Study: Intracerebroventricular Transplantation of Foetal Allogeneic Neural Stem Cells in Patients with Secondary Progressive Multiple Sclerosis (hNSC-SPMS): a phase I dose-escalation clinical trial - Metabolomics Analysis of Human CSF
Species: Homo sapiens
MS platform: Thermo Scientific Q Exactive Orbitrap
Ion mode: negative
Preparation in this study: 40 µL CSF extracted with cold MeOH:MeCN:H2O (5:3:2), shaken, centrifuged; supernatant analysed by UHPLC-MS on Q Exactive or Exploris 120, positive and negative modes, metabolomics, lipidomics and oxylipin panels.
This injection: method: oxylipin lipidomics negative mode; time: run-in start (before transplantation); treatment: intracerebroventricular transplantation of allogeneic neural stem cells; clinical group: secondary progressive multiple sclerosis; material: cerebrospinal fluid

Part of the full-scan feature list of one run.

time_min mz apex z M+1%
5.29 238.677 5.1e5 - -
5.29 211.046 4.2e5 - -
5.29 223.028 4.2e8 - -
5.29 239.059 4.1e8 - -
5.29 313.079 1.6e8 1 22
5.29 240.059 5.9e7 1 10
5.29 224.027 5.3e7 1 9
5.29 165.040 4.9e7 1 4
5.29 241.056 4.3e7 1 3
5.29 225.025 4.2e7 1 2
5.29 581.140 4.0e7 1 50
5.29 297.047 3.5e7 - -
5.29 149.008 1.8e7 1 3
5.29 571.112 6.3e6 1 45
5.29 298.046 6.2e6 - -
5.29 135.047 5.5e6 1 4
5.29 166.039 5.1e6 1 7
5.29 299.044 4.8e6 - -
5.29 150.008 1.7e6 - -
5.29 285.065 1.7e6 1 14
5.29 359.084 1.4e6 1 26
5.29 317.071 1.0e6 - -
5.29 137.026 1.0e6 - -
5.29 158.974 1.0e6 1 7
5.29 283.086 8.0e5 - -
5.29 209.067 7.7e5 - -
5.29 300.043 6.8e5 - -
5.29 625.166 6.8e5 1 45
5.29 315.058 6.0e5 - -
5.29 206.996 4.3e5 - -
5.30 223.374 8.0e5 - -
5.30 239.444 7.7e5 - -
5.30 238.673 7.7e5 - -
5.30 222.679 7.6e5 - -
5.30 100.932 3.8e5 - -
5.30 112.984 5.6e5 - -
5.30 136.047 3.1e5 - -
5.31 463.059 4.4e6 1 39
5.31 521.083 1.3e6 1 41
5.31 589.086 7.8e5 1 33
5.31 387.061 5.2e5 1 24
5.31 509.064 4.8e5 - -
5.32 449.043 7.8e5 1 36
5.33 567.089 3.2e5 - -
5.34 523.062 7.6e5 1 49
5.35 299.026 1.7e6 - -
5.35 300.025 3.1e5 - -
5.39 463.059 2.6e6 1 37
5.40 599.060 2.7e6 1 52
5.40 371.066 1.0e6 1 27
5.40 645.066 1.0e6 1 50
5.40 635.037 5.3e5 1 50
5.40 509.010 4.5e5 1 42
5.42 449.312 5.2e5 1 26
5.43 523.062 1.3e6 1 45
5.45 447.064 4.1e5 1 33
5.48 671.100 8.8e6 1 62
5.48 707.077 4.0e5 1 56
5.48 581.049 3.8e5 1 52
5.52 375.275 2.5e6 1 22
5.52 365.247 4.6e5 1 20
5.54 300.026 4.4e5 - -
5.56 707.077 8.6e5 1 61
5.56 731.157 7.5e5 1 62
5.57 671.100 8.9e6 1 62
5.57 717.106 3.7e6 1 61
5.57 567.088 2.9e6 1 47
5.57 581.049 5.2e5 1 52
5.59 447.064 3.7e6 1 38
5.59 375.275 1.4e6 1 23
5.59 599.060 6.6e5 1 58
5.59 365.246 5.5e5 1 22
5.59 493.069 3.8e5 1 38
5.59 537.114 3.1e5 1 41
5.61 255.233 6.6e5 - -
5.61 283.264 3.6e5 - -
5.62 460.079 6.6e5 - -
5.62 282.995 5.1e5 - -
5.62 461.116 4.1e8 1 44
5.62 507.121 1.8e8 1 44
5.62 389.077 1.4e7 1 29
5.62 371.066 9.0e6 1 27
5.62 465.109 8.3e6 1 23
5.62 497.093 7.0e6 1 44
5.62 511.116 4.1e6 1 27
5.62 593.122 3.2e6 1 57
5.62 299.026 2.8e6 - -
5.62 743.140 2.5e6 1 66
5.62 551.148 2.1e6 1 41
5.62 445.085 1.6e6 1 39
5.62 435.082 1.4e6 1 31
5.62 417.072 1.2e6 1 33
5.62 373.045 9.5e5 1 26
5.62 683.173 7.5e5 1 61
5.62 597.081 7.4e5 1 56
5.62 317.037 5.9e5 1 19
5.62 300.025 5.0e5 - -
5.62 565.164 4.3e5 1 42
5.62 524.110 3.6e5 1 52
5.62 112.984 3.5e5 - -
